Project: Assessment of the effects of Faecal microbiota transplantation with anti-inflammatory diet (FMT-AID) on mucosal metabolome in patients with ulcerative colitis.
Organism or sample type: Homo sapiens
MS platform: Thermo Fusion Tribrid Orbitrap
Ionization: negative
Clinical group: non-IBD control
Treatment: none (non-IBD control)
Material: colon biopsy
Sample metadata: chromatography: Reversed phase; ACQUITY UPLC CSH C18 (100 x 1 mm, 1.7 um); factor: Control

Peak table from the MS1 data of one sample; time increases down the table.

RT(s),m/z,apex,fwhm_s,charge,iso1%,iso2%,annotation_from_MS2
5,91.003,5.0e6,8,-,-,-,
8,91.004,5.0e6,7,-,-,-,
16,89.024,2.0e6,12,-,-,-,C3H5O3-
16,173.926,1.3e5,23,-,-,-,
19,112.985,1.2e6,27,-,-,-,
21,116.928,1.9e6,21,-,-,-,
23,91.003,5.0e6,18,-,-,-,
24,117.928,2.1e5,23,-,-,-,
26,89.024,2.0e6,9,-,-,-,C3H5O3-
26,115.921,2.3e5,21,1,6,-,
26,100.933,2.0e5,19,-,-,-,
26,144.923,1.9e5,19,-,-,-,
26,160.935,1.3e5,16,-,-,-,
30,89.024,1.8e6,28,-,-,-,C3H5O3-
30,288.937,8.0e5,7,-,-,-,
30,130.983,5.4e5,9,1,12,-,
30,275.906,2.4e5,7,-,-,-,
31,158.978,5.4e6,9,1,3,15,
31,272.959,2.9e6,5,-,-,-,
31,226.966,1.8e6,7,1,3,14,
31,159.979,6.6e5,9,1,14,-,
31,340.946,2.6e5,5,-,-,-,
31,128.959,2.3e5,7,-,-,-,
31,227.967,2.1e5,7,1,17,-,
31,132.923,1.5e5,11,-,-,-,
31,178.978,1.4e5,7,-,-,-,
33,378.915,5.9e5,11,-,-,-,
33,294.954,5.2e5,7,-,-,-,
33,394.889,4.6e5,5,-,-,-,
33,362.941,3.0e5,9,-,-,-,
33,326.901,1.9e5,11,-,-,-,
35,112.985,1.1e7,7,1,2,1,
35,264.935,2.4e6,7,-,-,-,
35,280.908,1.8e6,7,-,-,-,
35,248.961,1.5e6,7,-,-,-,
35,180.973,1.1e6,7,-,-,-,
35,332.922,1.0e6,7,-,-,-,
35,196.947,8.3e5,7,-,-,-,
35,130.957,4.4e5,7,-,-,-,
35,316.948,3.9e5,7,-,-,-,
35,142.996,1.6e5,7,-,-,-,
37,241.092,7.5e5,5,-,-,-,
37,257.066,5.8e5,7,-,-,-,
37,222.050,5.3e5,5,-,-,-,
39,225.062,1.5e7,7,1,8,2,
39,284.099,3.3e6,5,-,-,-,
39,154.062,3.3e6,7,1,7,-,
39,173.104,2.3e6,7,-,-,-,C6H13N4O2-
39,140.012,1.5e6,11,-,-,-,
39,229.023,4.0e5,7,-,-,-,
39,146.064,3.0e5,5,-,-,-,
39,255.072,1.5e5,7,-,-,-,
40,124.007,1.2e7,9,1,2,5,C2H7NO3S [M-H]-
40,118.051,5.0e6,5,1,5,-,C4H9NO3 [M-H]-
40,214.049,3.5e6,9,1,5,-,
40,104.035,3.2e6,7,1,7,-,
40,179.056,2.8e6,9,1,7,-,
40,298.114,1.9e6,5,-,-,-,
40,228.064,1.5e6,7,-,-,-,
40,325.125,1.5e6,5,-,-,-,
40,131.046,1.4e6,7,1,11,-,
40,302.101,1.1e6,7,1,8,-,C9H21NO8P-
40,304.071,4.6e5,7,-,-,-,
40,168.043,4.5e5,9,-,-,-,C4H11NO4P-
40,74.025,4.5e5,7,-,-,-,
40,161.045,3.7e5,7,-,-,-,
40,239.017,3.3e5,9,-,-,-,
40,307.073,2.5e5,5,-,-,-,
40,381.110,2.4e5,7,-,-,-,
40,132.033,2.0e5,5,-,-,-,
40,114.019,1.8e5,9,-,-,-,
42,146.046,8.7e7,5,1,5,1,C5H8NO4-
42,132.030,2.3e7,5,1,4,1,C4H7NO4 [M-H]-
42,96.969,5.5e6,5,-,-,-,H2O4P-
42,128.035,4.9e6,7,1,5,-,
42,105.017,3.8e6,7,1,2,12,
42,102.056,2.5e6,7,-,-,-,
42,177.019,2.3e6,5,-,-,-,
42,336.077,2.0e6,7,-,-,-,
42,174.024,2.0e6,7,1,19,88,
42,205.052,2.0e6,5,-,-,-,
42,104.021,1.7e6,7,-,-,-,
42,367.105,1.5e6,5,-,-,-,
42,174.088,1.0e6,5,-,-,-,
42,232.061,9.2e5,7,-,-,-,
42,289.115,9.1e5,7,-,-,-,
42,249.021,7.7e5,7,-,-,-,
42,173.028,7.3e5,7,-,-,-,
42,202.079,6.9e5,9,1,22,-,
42,88.040,6.7e5,12,-,-,-,
42,304.052,6.0e5,5,-,-,-,
42,217.049,5.8e5,5,-,-,-,
42,319.063,5.4e5,5,-,-,-,
42,318.066,5.4e5,5,-,-,-,
42,144.047,5.2e5,9,-,-,-,
42,248.062,4.2e5,5,-,-,-,
42,366.109,3.9e5,5,-,-,-,
42,362.073,3.9e5,5,-,-,-,
42,113.024,3.8e5,7,-,-,-,
42,259.060,3.6e5,5,-,-,-,
42,115.004,3.4e5,7,-,-,-,
42,147.043,3.1e5,5,-,-,-,
42,119.035,3.1e5,9,-,-,-,
42,192.035,3.0e5,9,-,-,-,
42,363.070,2.8e5,5,-,-,-,
42,131.013,2.8e5,5,-,-,-,
42,131.082,2.7e5,11,-,-,-,
42,143.035,2.6e5,7,-,-,-,
42,203.016,2.6e5,11,-,-,-,
42,294.070,2.5e5,5,-,-,-,
42,220.035,2.4e5,5,-,-,-,
42,101.024,2.4e5,14,-,-,-,
42,407.077,2.3e5,7,-,-,-,
42,189.019,2.3e5,5,-,-,-,
42,173.539,2.2e5,9,-,-,-,
42,232.094,2.1e5,7,-,-,-,
42,275.073,2.1e5,9,-,-,-,
42,320.075,2.0e5,7,-,-,-,
42,231.049,2.0e5,5,-,-,-,
42,71.014,1.9e5,9,-,-,-,
42,423.093,1.9e5,9,-,-,-,
42,317.070,1.9e5,5,-,-,-,
42,130.017,1.8e5,5,-,-,-,
42,149.024,1.8e5,9,-,-,-,
42,361.077,1.5e5,5,-,-,-,
42,242.080,1.5e5,9,-,-,-,
42,215.042,1.5e5,5,-,-,-,
42,202.083,1.5e5,7,-,-,-,
42,246.073,1.4e5,5,-,-,-,
42,188.023,1.4e5,5,-,-,-,
42,145.031,1.3e5,7,-,-,-,
42,179.015,1.3e5,5,-,-,-,
44,277.033,2.5e6,9,1,7,2,C6H14O10P-
44,244.023,2.4e6,9,1,5,-,C5H11NO8P-
44,80.975,2.1e6,7,-,-,-,
44,140.976,1.9e6,9,-,-,-,
44,285.019,1.8e6,7,-,-,-,
44,140.994,1.4e6,9,1,13,33,
44,254.987,1.2e6,7,-,-,-,
44,253.991,1.2e6,7,-,-,-,
44,166.973,1.1e6,7,-,-,-,
44,241.029,6.7e5,5,-,-,-,
44,139.997,5.8e5,9,-,-,-,
44,160.935,5.6e5,11,-,-,-,
44,193.035,5.4e5,9,-,-,-,
44,272.065,4.9e5,7,-,-,-,
44,204.055,4.8e5,9,-,-,-,
44,354.073,4.2e5,9,-,-,-,
44,243.039,4.1e5,9,-,-,-,
44,284.023,4.0e5,5,-,-,-,
44,280.036,4.0e5,7,-,-,-,
44,237.989,3.8e5,7,1,25,-,
44,259.040,3.4e5,5,-,-,-,
44,261.038,3.2e5,7,-,-,-,
44,387.092,2.5e5,7,-,-,-,
44,243.026,2.1e5,5,-,-,-,
44,175.072,2.0e5,7,-,-,-,
44,221.047,2.0e5,5,-,-,-,
44,240.033,1.7e5,5,-,-,-,
44,269.024,1.7e5,5,-,-,-,
44,367.136,1.6e5,7,-,-,-,
44,290.946,1.4e5,5,-,-,-,
46,215.033,8.5e6,9,1,6,34,C5H12O7P-
46,195.051,1.5e6,9,1,6,-,
46,221.984,9.8e5,9,-,-,-,
46,165.040,4.8e5,11,-,-,-,
46,245.043,3.5e5,28,-,-,-,C6H14O8P-
46,217.016,3.3e5,9,-,-,-,
46,312.026,3.2e5,9,-,-,-,
46,230.007,3.2e5,11,-,-,-,
46,233.078,2.8e5,7,-,-,-,
46,387.115,2.7e5,9,-,-,-,
46,397.080,1.7e5,9,-,-,-,
46,228.028,1.5e5,7,-,-,-,
46,445.053,1.5e5,7,-,-,-,
46,323.041,1.4e5,9,-,-,-,
46,488.162,1.3e5,7,-,-,-,
47,91.004,3.4e6,16,-,-,-,
47,256.059,2.2e6,7,1,8,32,C8H15ClNO6-
47,147.030,2.2e6,16,1,5,1,C5H7O5-
47,129.019,1.3e6,16,1,6,-,C5H5O4-
47,439.086,9.6e5,7,1,13,11,C12H24O15P-
47,130.062,9.0e5,7,-,-,-,
47,377.086,8.6e5,7,1,15,-,
47,318.060,6.9e5,9,-,-,-,C8H17NO10P-
47,135.030,6.8e5,9,-,-,-,
47,267.072,4.3e5,12,1,11,-,C9H15O9-
47,203.067,3.8e5,9,-,-,-,
47,185.022,3.5e5,7,-,-,-,
47,555.063,3.3e5,5,-,-,-,
47,260.089,3.1e5,9,-,-,-,
47,290.100,2.2e5,7,-,-,-,
47,266.088,2.1e5,9,-,-,-,
47,537.063,2.1e5,9,-,-,-,
47,111.009,1.5e5,14,-,-,-,
47,653.040,1.3e5,7,-,-,-,
47,258.039,1.3e5,18,-,-,-,
49,96.969,1.3e7,9,-,-,-,H2O4P-
49,80.975,3.7e6,9,-,-,-,
49,191.020,2.7e6,16,1,7,1,C6H7O7-
49,398.886,3.1e5,9,-,-,-,
49,220.943,2.3e5,12,-,-,-,
49,132.012,2.3e5,14,-,-,-,
49,333.059,2.1e5,23,-,-,-,
49,423.993,2.0e5,9,-,-,-,
49,314.993,1.3e5,10,-,-,-,
51,197.808,1.0e7,7,-,-,-,
51,195.811,8.2e6,7,-,-,-,
51,199.805,4.9e6,7,-,-,-,
51,91.004,3.1e6,7,-,-,-,
51,132.946,2.2e6,9,-,-,-,
51,105.019,1.9e6,7,1,3,-,C3H5O4-
51,78.959,1.7e6,28,-,-,-,
51,425.081,1.7e6,7,1,14,9,
51,173.040,1.5e6,5,1,5,-,
51,142.975,1.1e6,19,-,-,-,
51,201.802,1.0e6,7,-,-,-,
51,181.072,9.9e5,7,1,7,-,
51,523.058,9.8e5,7,1,15,7,
51,160.842,5.8e5,7,-,-,-,
51,162.839,5.7e5,7,-,-,-,
51,202.996,3.8e5,7,-,-,-,
51,521.970,3.6e5,9,-,-,-,
51,172.046,2.5e5,5,-,-,-,
51,196.811,1.7e5,5,-,-,-,
51,289.070,1.7e5,7,-,-,-,
51,164.836,1.6e5,7,-,-,-,
51,217.083,1.5e5,7,-,-,-,
51,274.105,1.3e5,9,-,-,-,
53,308.099,1.6e6,16,1,11,-,C11H18NO9-
53,134.895,1.5e6,7,-,-,-,
53,209.030,1.4e6,18,1,6,-,C6H9O8-
53,406.076,9.1e5,12,-,-,-,C11H21NO13P-
53,259.023,6.4e5,19,-,-,-,
53,273.038,3.1e5,26,-,-,-,C7H14O9P-
53,241.012,2.3e5,21,-,-,-,
53,601.139,1.7e5,7,-,-,-,
54,194.947,1.5e7,14,1,0,2,
54,96.969,1.2e7,7,1,0,1,H2O4P-
54,292.924,6.1e6,12,-,-,-,
54,176.936,5.2e6,14,-,-,-,
54,178.952,1.9e6,16,-,-,-,
54,307.007,1.1e6,12,1,7,3,C6H12O12P-
54,288.997,1.0e6,12,1,7,3,C6H10O11P-
54,134.943,8.5e5,23,-,-,-,
54,276.929,7.3e5,12,-,-,-,
54,390.901,6.6e5,10,-,-,-,
54,136.892,6.0e5,12,-,-,-,
54,180.900,4.3e5,9,-,-,-,
54,412.882,4.2e5,9,-,-,-,
54,314.906,4.2e5,12,-,-,-,
54,160.941,4.2e5,16,-,-,-,
54,357.000,3.3e5,14,1,7,-,C6H15O13P2-
54,259.013,3.3e5,16,1,6,15,
54,338.989,3.1e5,28,1,7,-,C6H13O12P2-
54,275.089,2.0e5,7,-,-,-,
54,291.013,1.9e5,9,-,-,-,
54,504.053,1.9e5,10,-,-,-,
54,273.002,1.7e5,9,-,-,-,
54,162.957,1.7e5,9,-,-,-,
54,126.980,1.5e5,33,-,-,-,
54,294.928,1.4e5,12,-,-,-,
56,91.004,2.7e6,9,-,-,-,
56,134.894,1.8e6,10,-,-,-,
56,196.895,8.4e5,10,-,-,-,
56,96.960,6.0e5,17,-,-,-,
56,194.938,4.1e5,9,-,-,-,
56,133.012,2.2e5,12,-,-,-,C4H5O5-
56,135.895,2.0e5,12,-,-,-,
56,116.951,1.7e5,14,-,-,-,
56,388.065,1.5e5,9,-,-,-,
58,297.015,2.4e5,30,-,-,-,
58,115.921,2.0e5,12,-,-,-,
58,110.985,1.9e5,35,-,-,-,
58,100.933,1.8e5,12,-,-,-,
58,144.923,1.7e5,12,-,-,-,
60,96.969,8.8e6,10,-,-,-,H2O4P-
60,275.022,2.3e6,5,1,8,-,
60,230.991,1.3e6,7,1,4,-,C4H8O9P-
60,274.025,5.4e5,5,-,-,-,
60,82.972,4.8e5,39,-,-,-,
60,133.017,1.9e5,5,-,-,-,
60,252.973,1.8e5,5,-,-,-,
60,133.017,1.7e5,9,-,-,-,
60,259.808,1.4e5,44,-,-,-,
61,133.014,2.2e7,9,1,5,1,C4H5O5-
61,115.004,1.3e6,10,1,4,-,
61,701.192,6.2e5,7,1,27,29,
61,763.193,6.0e5,9,1,26,-,
61,71.014,1.5e5,9,-,-,-,
63,80.975,3.1e6,7,-,-,-,
63,146.046,5.0e5,7,-,-,-,
63,275.089,4.1e5,7,-,-,-,C10H15N2O7-
63,332.110,2.9e5,7,-,-,-,
63,337.078,2.4e5,5,-,-,-,
63,274.105,2.3e5,7,-,-,-,
63,192.034,1.9e5,9,-,-,-,
63,304.115,1.9e5,9,-,-,-,
63,203.067,1.8e5,5,-,-,-,
63,174.041,1.5e5,9,-,-,-,
65,89.024,1.4e7,7,-,-,-,
65,135.031,3.9e6,7,-,-,-,
65,91.003,2.9e6,9,-,-,-,
65,111.020,8.7e5,7,-,-,-,
65,187.001,8.3e5,25,-,-,-,C3H8O7P-
65,171.008,5.2e5,7,-,-,-,
65,278.055,3.8e5,7,-,-,-,
65,148.044,2.6e5,5,-,-,-,
65,183.016,2.3e5,9,-,-,-,
65,449.107,2.0e5,7,-,-,-,
65,350.109,1.5e5,11,1,14,-,
65,116.072,1.4e5,7,-,-,-,
65,288.120,1.3e5,7,-,-,-,
65,511.107,1.3e5,7,-,-,-,
67,89.024,8.3e6,5,-,-,-,
67,96.969,7.0e6,14,-,-,-,H2O4P-
67,194.947,4.8e6,11,-,-,-,
67,80.975,2.6e6,23,-,-,-,
68,151.026,5.0e5,12,-,-,-,
68,197.022,2.6e5,39,-,-,-,
68,128.035,2.1e5,7,-,-,-,
68,152.996,2.1e5,44,-,-,-,
70,135.031,5.2e5,11,-,-,-,
70,153.869,1.7e5,26,-,-,-,
72,80.975,2.4e6,7,-,-,-,
72,199.038,8.8e5,53,1,5,-,C5H12O6P-
72,249.003,4.7e5,11,1,6,-,C5H6N4O6P-
72,241.816,1.7e5,28,-,-,-,
74,89.024,1.4e7,9,1,0,1,
74,151.026,2.9e6,11,1,6,-,
74,243.813,1.7e5,30,-,-,-,
75,90.028,4.7e5,23,-,-,-,
75,115.021,4.0e5,19,-,-,-,
75,161.026,1.9e5,19,-,-,-,
77,213.889,4.1e5,16,1,3,63,
79,91.004,2.8e6,7,-,-,-,
79,146.983,1.5e5,18,-,-,-,
82,89.024,9.8e6,16,-,-,-,
82,279.039,2.2e6,19,1,10,32,
84,154.928,3.1e5,39,-,-,-,
86,80.975,1.1e6,14,-,-,-,
89,96.969,5.5e6,19,1,0,-,H2O4P-
89,91.003,3.0e6,14,-,-,-,
89,341.039,1.3e6,16,1,10,2,
89,289.068,7.9e5,19,1,11,2,
89,243.062,7.2e5,19,1,11,1,
89,216.929,2.8e5,34,-,-,-,
91,174.041,6.5e5,18,1,6,-,
91,333.094,3.6e5,11,1,13,-,C12H17N2O9-
93,116.928,8.0e5,34,-,-,-,
93,208.983,1.6e5,12,-,-,-,C3H7NaO7P-
95,91.003,3.5e6,7,-,-,-,
97,135.031,2.1e6,9,-,-,-,C5H3N4O-
100,116.928,9.2e5,16,-,-,-,
100,180.067,1.7e5,11,-,-,-,
100,306.058,1.6e5,18,1,9,-,
102,167.021,7.7e5,12,1,6,-,Uric acid; C5H4N4O3 [M-H]-
104,128.035,6.4e5,9,-,-,-,C5H6NO3-
105,89.024,3.0e6,30,-,-,-,
105,80.975,1.1e6,16,-,-,-,
107,135.031,4.0e6,16,1,5,-,C5H3N4O-
109,171.008,3.9e5,16,1,6,35,C5H4ClN4O-
109,160.842,1.3e5,30,-,-,-,
111,205.840,5.2e5,23,1,2,97,
111,209.834,1.6e5,23,-,-,-,
111,92.928,1.4e5,23,-,-,-,
111,162.839,1.3e5,30,-,-,-,
113,197.808,4.0e6,21,-,-,-,
113,195.811,3.2e6,21,-,-,-,
113,128.035,2.9e6,5,1,6,1,C5H6NO3-
113,199.805,1.9e6,21,1,3,22,
113,193.816,2.0e5,21,-,-,-,
114,185.994,1.7e5,14,1,5,33,
116,128.035,3.2e6,11,1,5,1,C5H6NO3-
116,288.877,1.3e5,16,-,-,-,
116,215.869,1.3e5,28,-,-,-,
118,151.026,1.3e6,16,-,-,-,
118,221.852,2.8e5,27,1,26,99,
120,115.004,7.8e5,7,-,-,-,
120,255.822,3.6e5,28,-,-,-,
120,257.819,3.5e5,28,-,-,-,
120,220.814,1.8e5,11,-,-,-,
120,218.817,1.8e5,20,-,-,-,
120,164.927,1.4e5,34,-,-,-,
120,105.019,1.4e5,28,-,-,-,C3H5O4-
123,91.004,4.2e6,34,-,-,-,
123,151.026,2.7e6,5,-,-,-,
123,117.019,1.7e6,11,-,-,-,
125,214.988,2.4e5,14,1,5,31,
125,134.895,2.2e5,11,-,-,-,
125,181.072,1.3e5,34,-,-,-,
127,115.004,1.4e6,21,1,5,1,
127,225.017,2.6e5,14,1,5,-,
129,151.026,6.7e6,9,-,-,-,
132,117.019,1.8e6,9,1,4,1,
132,182.991,1.3e5,23,1,5,6,
136,151.026,7.1e6,12,1,6,-,
136,219.014,2.0e5,14,1,7,-,
136,214.022,1.6e5,18,1,6,-,C5H4N5O5-
141,89.024,2.8e6,20,-,-,-,C3H5O3-
